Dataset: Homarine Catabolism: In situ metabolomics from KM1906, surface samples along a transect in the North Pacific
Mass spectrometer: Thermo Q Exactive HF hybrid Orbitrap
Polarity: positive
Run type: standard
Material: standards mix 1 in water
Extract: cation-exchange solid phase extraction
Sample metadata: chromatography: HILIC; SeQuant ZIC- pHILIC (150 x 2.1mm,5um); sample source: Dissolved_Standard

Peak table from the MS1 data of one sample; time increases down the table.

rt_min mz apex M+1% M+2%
2.00 179.071 5.6e4 - -
2.00 163.076 4.3e4 - -
2.00 173.025 2.4e4 - -
2.00 371.327 2.3e4 - -
2.00 208.170 1.9e4 - -
2.00 288.254 1.8e4 - -
2.00 148.039 1.8e4 - -
2.00 153.091 1.7e4 - -
2.00 125.096 1.7e4 - -
2.00 189.149 1.7e4 - -
2.02 137.060 8.5e4 - -
2.02 239.149 3.7e4 - -
2.02 438.380 1.9e4 - -
2.02 126.092 1.7e4 - -
2.04 226.180 1.0e5 18 -
2.04 174.149 3.8e4 - -
2.04 281.096 2.3e4 - -
2.04 144.066 1.9e4 - -
2.04 478.866 1.8e4 - -
2.05 244.191 1.1e5 21 -
2.05 289.249 7.1e4 - -
2.05 195.069 4.0e4 - -
2.05 256.176 2.5e4 - -
2.05 252.072 2.4e4 - -
2.07 84.081 2.3e4 - -
2.07 460.270 1.7e4 - -
2.08 117.066 2.1e4 - -
2.10 264.160 2.2e4 - -
2.12 107.967 4.2e4 - -
2.12 462.213 2.1e4 - -
2.12 416.240 1.8e4 - -
2.12 469.115 1.8e4 - -
2.13 212.149 3.8e4 - -
2.15 302.197 7.1e4 - -
2.15 189.114 5.6e4 - -
2.15 268.104 2.7e4 - -
2.15 84.057 2.4e4 - -
2.15 417.050 2.0e4 - -
2.18 148.097 7.2e4 - -
2.18 212.165 3.6e4 - -
2.18 230.175 3.6e4 - -
2.18 138.092 2.3e4 - -
2.18 275.233 1.9e4 - -
2.18 223.046 1.7e4 - -
2.18 127.051 1.7e4 - -
2.20 181.026 1.1e5 - -
2.20 198.053 5.0e4 - -
2.20 226.084 3.3e4 - -
2.20 124.076 1.8e4 - -
2.21 367.095 9.7e4 - -
2.21 263.052 6.5e4 - -
2.21 105.045 3.8e4 - -
2.21 183.169 2.0e4 - -
2.21 104.037 1.8e4 - -
2.21 123.117 1.7e4 - -
2.23 330.192 9.9e4 - -
2.23 266.139 5.2e4 - -
2.23 165.139 3.1e4 - -
2.23 262.144 2.7e4 - -
2.23 258.280 1.8e4 - -
2.23 153.077 1.8e4 - -
2.23 213.114 1.7e4 - -
2.23 285.134 1.7e4 - -
2.24 134.081 1.1e5 - -
2.24 368.013 8.6e4 - -
2.24 217.155 8.4e4 - -
2.24 73.011 7.5e4 - -
2.24 225.135 6.8e4 - -
2.24 216.160 6.3e4 - -
2.24 261.218 6.2e4 - -
2.24 100.022 5.6e4 - -
2.24 101.006 4.2e4 - -
2.24 306.181 4.2e4 - -
2.24 244.264 3.8e4 - -
2.24 332.185 3.2e4 - -
2.24 313.176 2.3e4 - -
2.24 89.060 2.3e4 - -
2.24 186.953 2.2e4 - -
2.24 88.022 1.7e4 - -
2.24 91.037 1.7e4 - -
2.26 168.123 1.1e5 - -
2.26 206.140 1.0e5 - -
2.26 184.108 9.8e4 - -
2.26 198.149 8.6e4 - -
2.26 248.164 8.5e4 - -
2.26 256.166 7.5e4 - -
2.26 230.248 7.3e4 - -
2.26 315.301 7.0e4 - -
2.26 280.139 5.5e4 - -
2.26 119.032 4.6e4 - -
2.26 211.108 4.2e4 - -
2.26 193.134 4.1e4 - -
2.26 127.087 4.1e4 - -
2.26 316.285 3.5e4 - -
2.26 116.071 3.4e4 - -
2.26 302.121 3.3e4 - -
2.26 280.166 3.1e4 - -
2.26 497.189 2.8e4 - -
2.26 125.083 2.5e4 - -
2.26 331.115 2.5e4 - -
2.26 316.133 1.8e4 - -
2.26 148.087 1.8e4 - -
2.27 276.157 3.4e4 - -
2.27 184.133 2.8e4 - -
2.27 202.144 2.2e4 - -
2.27 164.107 2.1e4 - -
2.27 166.050 2.1e4 - -
2.27 100.040 2.0e4 - -
2.27 84.058 2.0e4 - -
2.27 154.086 2.0e4 - -
2.27 174.132 1.8e4 - -
2.27 432.239 1.8e4 - -
2.29 141.114 8.6e4 - -
2.29 172.116 7.0e4 - -
2.29 354.052 4.5e4 - -
2.29 329.280 3.9e4 - -
2.29 110.061 2.3e4 - -
2.29 227.312 2.0e4 - -
2.29 65.027 1.7e4 - -
2.29 251.223 1.7e4 - -
2.30 231.251 2.0e4 - -
2.32 191.111 2.7e4 - -
2.32 355.369 2.7e4 - -
2.32 123.041 2.2e4 - -
2.32 188.027 2.0e4 - -
2.32 84.045 1.9e4 - -
2.33 186.076 6.1e4 - -
2.33 249.145 6.1e4 - -
2.33 95.050 5.4e4 - -
2.33 593.136 3.7e4 - -
2.33 168.946 3.4e4 - -
2.33 97.992 3.4e4 - -
2.33 172.097 2.7e4 - -
2.33 208.935 2.1e4 - -
2.33 240.919 2.0e4 - -
2.33 218.937 2.0e4 - -
2.33 228.123 1.8e4 - -
2.33 319.055 1.8e4 - -
2.35 416.374 2.1e4 - -
2.36 144.928 5.5e4 - -
2.36 139.018 5.4e4 - -
2.36 278.903 3.2e4 - -
2.36 322.910 1.9e4 - -
2.38 234.918 4.7e4 - -
2.38 212.033 4.4e4 - -
2.38 193.095 2.3e4 - -
2.38 78.956 2.0e4 - -
2.38 366.373 1.8e4 - -
2.40 256.059 2.7e4 - -
2.40 330.264 1.9e4 - -
2.41 148.039 1.8e4 - -
2.43 400.888 5.6e4 - -
2.43 166.975 2.1e4 - -
2.43 226.211 1.8e4 - -
2.44 71.069 2.1e4 - -
2.46 79.022 2.4e4 - -
2.46 233.059 2.0e4 - -
2.46 84.058 1.8e4 - -
2.47 680.481 2.6e4 - -
2.49 216.988 2.3e4 - -
2.49 475.110 1.8e4 - -
2.49 213.065 1.7e4 - -
2.50 195.007 5.3e4 - -
2.50 174.113 1.7e4 - -
2.52 224.050 1.7e4 - -
2.54 208.181 1.7e4 - -
2.55 177.040 4.8e4 - -
2.55 353.937 4.4e4 - -
2.55 149.014 1.9e4 - -
2.57 205.035 5.1e4 - -
2.60 355.935 2.4e4 - -
2.60 141.984 1.9e4 - -
2.61 498.150 2.9e4 - -
2.61 273.254 1.7e4 - -
2.63 327.054 5.7e4 - -
2.63 250.051 4.1e4 - -
2.63 303.036 3.9e4 - -
2.63 437.097 2.7e4 - -
2.63 117.055 2.1e4 - -
2.63 509.186 1.8e4 - -
2.63 225.042 1.7e4 - -
2.64 64.017 8.9e4 - -
2.64 350.057 4.3e4 - -
2.64 393.026 2.1e4 - -
2.64 349.062 1.7e4 - -
2.66 591.153 5.0e4 - -
2.66 288.156 4.8e4 - -
2.66 216.067 2.0e4 - -
2.68 529.153 6.5e4 - -
2.68 592.150 3.5e4 - -
2.68 371.044 1.8e4 - -
2.68 181.015 1.7e4 - -
2.68 455.027 1.7e4 - -
2.72 507.171 5.5e4 - -
2.72 235.081 3.4e4 - -
2.74 372.039 2.3e4 - -
2.75 141.114 9.0e4 - -
2.75 69.045 8.6e4 - -
2.75 354.099 7.4e4 - -
2.75 110.072 5.8e4 - -
2.75 382.130 4.4e4 - -
2.75 485.189 3.6e4 - -
2.75 102.055 3.6e4 - -
2.75 120.066 2.8e4 - -
2.75 120.081 2.5e4 - -
2.75 70.041 2.5e4 - -
2.75 113.071 2.4e4 - -
2.75 104.108 2.2e4 - -
2.75 150.128 2.0e4 - -
2.77 212.074 1.1e5 - -
2.77 243.098 8.9e4 - -
2.77 96.045 6.2e4 - -
2.77 96.056 6.2e4 - -
2.77 85.052 3.8e4 - -
2.77 111.067 3.5e4 - -
2.77 106.066 3.3e4 - -
2.77 112.087 3.1e4 - -
2.77 137.057 2.5e4 - -
2.77 186.197 2.0e4 - -
2.77 323.039 2.0e4 - -
2.77 158.097 2.0e4 - -
2.78 97.040 7.0e4 - -
2.78 107.061 4.6e4 - -
2.78 123.056 3.9e4 - -
2.78 217.107 3.9e4 - -
2.78 144.081 3.4e4 - -
2.78 101.080 1.7e4 - -
2.80 84.056 2.6e4 - -
2.80 642.979 1.9e4 - -
2.81 141.114 8.6e4 - -
2.81 779.134 3.9e4 29 -
2.81 551.135 3.7e4 - -
2.81 112.113 2.1e4 - -
2.81 373.133 2.0e4 - -
2.83 537.043 3.2e4 - -
2.83 392.068 2.4e4 - -
2.83 75.094 1.9e4 - -
2.83 126.066 1.9e4 - -
2.83 475.110 1.7e4 - -
2.85 97.051 2.2e4 - -
2.85 493.328 2.0e4 - -
2.89 84.058 2.8e4 - -
2.89 261.144 1.9e4 - -
2.89 168.158 1.7e4 - -
2.92 160.023 2.6e4 - -
2.92 171.096 2.1e4 - -
2.92 97.065 2.0e4 - -
2.92 89.060 2.0e4 - -
2.92 384.146 1.9e4 - -
2.92 425.267 1.8e4 - -
2.92 340.349 1.8e4 - -
2.95 77.039 2.8e4 - -
2.95 399.395 1.7e4 - -
2.97 105.070 1.7e4 - -
2.99 212.212 2.2e4 - -
3.00 115.039 2.6e4 - -
3.00 81.034 2.1e4 - -
3.00 99.045 1.8e4 - -
3.00 227.201 1.6e4 - -
3.02 183.169 2.3e4 - -
3.02 469.115 1.9e4 - -
3.02 88.022 1.7e4 - -
3.03 101.060 1.8e4 - -
3.03 208.181 1.7e4 - -
3.03 172.097 1.7e4 - -
3.03 208.191 1.7e4 - -
3.08 432.136 3.9e4 - -
3.08 273.254 2.4e4 - -
3.09 227.306 1.8e4 - -
3.11 95.019 2.0e4 - -
3.11 218.212 1.9e4 - -
3.13 76.040 7.1e4 - -
3.13 170.154 1.7e4 - -
3.16 250.094 2.0e4 - -
3.16 416.374 1.9e4 - -
3.19 141.114 8.7e4 - -
3.19 105.045 3.9e4 - -
3.19 240.233 1.7e4 - -
3.23 438.380 1.8e4 - -
3.23 304.249 1.7e4 - -
3.31 150.078 1.8e4 - -
3.33 141.114 7.5e4 - -
3.33 147.085 2.2e4 - -
3.34 367.095 9.6e4 - -
3.34 382.131 2.5e4 - -
3.36 394.353 2.1e4 - -
3.37 208.935 1.7e4 - -
3.39 76.040 8.6e4 - -
3.39 183.149 2.2e4 - -
3.42 106.066 2.1e4 - -
3.42 122.060 1.9e4 - -
3.42 159.157 1.9e4 - -
3.42 208.181 1.8e4 - -
3.44 112.062 8.8e4 - -
3.44 318.301 2.1e4 - -
3.44 85.052 1.8e4 - -
3.44 125.082 1.8e4 - -
3.48 230.038 3.7e4 - -
3.48 482.406 1.9e4 - -
3.51 340.349 1.8e4 - -
3.56 150.113 3.1e4 - -
3.56 158.986 1.6e4 - -
3.56 438.380 1.6e4 - -
3.58 169.122 1.9e4 - -
3.61 212.053 3.7e4 - -
3.61 225.135 2.7e4 - -
3.61 401.133 2.6e4 - -
3.61 199.054 1.9e4 - -
3.62 357.100 2.8e4 - -
3.62 84.081 1.9e4 - -
3.64 158.045 5.4e4 - -
3.64 84.045 2.2e4 - -
3.64 460.270 1.8e4 - -
3.69 235.129 9.1e4 - -
3.69 121.040 2.2e4 - -
3.69 186.953 2.1e4 - -
3.69 191.075 1.9e4 - -
3.69 366.373 1.8e4 - -
3.69 275.023 1.7e4 - -
3.70 191.139 2.9e4 - -
3.70 447.348 2.5e4 - -
3.72 84.058 2.6e4 - -
3.72 104.037 1.7e4 - -
3.75 336.326 4.5e4 - -
3.75 152.128 1.7e4 - -
3.75 437.346 1.7e4 - -
3.78 297.042 2.0e4 - -
3.83 384.146 1.6e4 - -
3.84 289.249 2.3e4 - -
3.84 126.075 1.7e4 - -
3.86 117.139 1.7e4 - -
3.86 259.170 1.7e4 - -
3.87 118.123 8.8e4 - -
3.89 147.081 1.9e4 - -
3.90 116.053 2.6e4 - -
3.92 288.014 3.3e4 - -
3.92 165.139 2.2e4 - -
3.93 106.053 3.2e4 - -
3.93 150.078 2.2e4 - -
3.93 213.114 1.9e4 - -
3.95 315.301 3.3e4 - -
3.95 478.866 2.1e4 - -
3.95 126.066 1.9e4 - -
3.96 420.332 3.9e4 - -
3.96 91.042 3.6e4 - -
3.96 399.110 2.6e4 - -
3.96 213.094 1.6e4 - -
3.98 223.977 5.8e4 - -
3.98 191.164 3.1e4 - -
3.99 256.059 2.4e4 - -
3.99 139.050 2.3e4 - -
4.01 388.212 2.9e4 - -
4.01 225.085 2.4e4 - -
4.01 234.918 2.3e4 - -
4.01 475.110 2.1e4 - -
4.02 248.161 5.6e4 - -
4.02 324.217 3.1e4 - -
4.02 521.359 3.1e4 - -
4.02 190.050 2.8e4 - -
4.02 160.023 1.8e4 - -
4.04 227.294 3.1e4 - -
4.05 208.181 2.3e4 - -
4.05 129.103 2.2e4 - -
4.05 358.234 1.9e4 - -
4.05 322.910 1.9e4 - -
4.07 88.113 6.2e4 - -
4.07 105.045 4.3e4 - -
4.07 124.040 2.7e4 - -
4.07 437.346 2.1e4 - -
4.07 167.107 1.7e4 - -
4.09 191.111 2.1e4 - -
4.10 396.916 3.1e4 - -
4.10 302.305 1.9e4 - -
4.12 467.120 2.9e4 - -
4.12 174.084 1.9e4 - -
4.13 141.114 8.7e4 - -
4.13 343.296 5.6e4 - -
4.13 82.053 5.3e4 - -
4.13 84.058 3.1e4 - -
4.13 235.080 2.5e4 - -
4.15 356.989 3.7e4 - -
4.15 225.085 3.4e4 - -
4.15 288.290 3.0e4 - -
4.15 413.053 2.9e4 - -
4.15 87.056 2.1e4 - -
4.16 193.002 3.8e4 - -
4.16 329.280 3.4e4 - -
4.16 128.071 2.9e4 - -
4.18 206.140 3.8e4 - -
4.18 97.992 3.5e4 - -
4.18 244.264 3.0e4 - -
4.18 88.051 2.7e4 - -
4.19 227.297 4.5e4 - -
4.21 161.096 6.1e4 - -
4.21 93.045 4.3e4 - -
4.21 312.041 4.3e4 - -
4.21 213.094 2.4e4 - -
4.22 492.324 7.3e4 - -
4.22 400.888 7.1e4 - -
4.25 141.114 7.7e4 - -
